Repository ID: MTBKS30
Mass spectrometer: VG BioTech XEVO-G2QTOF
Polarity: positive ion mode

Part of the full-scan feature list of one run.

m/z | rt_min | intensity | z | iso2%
163.041 | 9.87 | 1.3e2 | - | -
160.979 | 9.88 | 1.3e2 | - | -
522.358 | 9.88 | 1.2e2 | - | -
153.127 | 9.88 | 1.7e2 | - | -
188.958 | 9.88 | 2.2e2 | - | -
141.977 | 9.88 | 1.2e2 | - | -
353.200 | 9.89 | 1.1e2 | - | -
110.019 | 9.89 | 1.9e2 | - | -
130.050 | 9.89 | 1.8e2 | - | -
281.248 | 9.89 | 1.5e2 | - | -
286.904 | 9.89 | 1.3e2 | - | -
186.974 | 9.90 | 2.2e2 | - | -
160.093 | 9.90 | 1.5e2 | - | -
149.932 | 9.90 | 1.4e2 | - | -
381.078 | 9.90 | 1.1e2 | - | -
223.988 | 9.91 | 2.5e2 | - | -
114.013 | 9.91 | 1.2e2 | - | -
224.164 | 9.91 | 3.6e2 | - | -
91.503 | 9.91 | 2.6e2 | - | -
148.057 | 9.91 | 1.7e2 | - | -
99.511 | 9.91 | 1.2e2 | - | -
130.049 | 9.92 | 1.8e2 | - | -
147.932 | 9.92 | 1.2e2 | - | -
335.201 | 9.92 | 1.7e2 | - | -
151.039 | 9.92 | 1.3e2 | - | -
163.036 | 9.93 | 2.3e2 | - | -
151.034 | 9.93 | 1.1e2 | - | -
223.984 | 9.93 | 1.9e2 | - | -
149.930 | 9.93 | 1.3e2 | - | -
115.963 | 9.94 | 1.1e2 | - | -
90.502 | 9.94 | 3.4e2 | - | -
110.019 | 9.94 | 2.2e2 | - | -
255.234 | 9.94 | 2.1e2 | - | -
182.962 | 9.94 | 2.0e2 | - | -
279.226 | 9.94 | 1.5e2 | - | -
141.986 | 9.94 | 1.4e2 | - | -
190.957 | 9.95 | 1.5e2 | - | -
130.054 | 9.95 | 1.4e2 | - | -
101.070 | 9.95 | 1.3e2 | - | -
255.228 | 9.96 | 2.5e2 | - | -
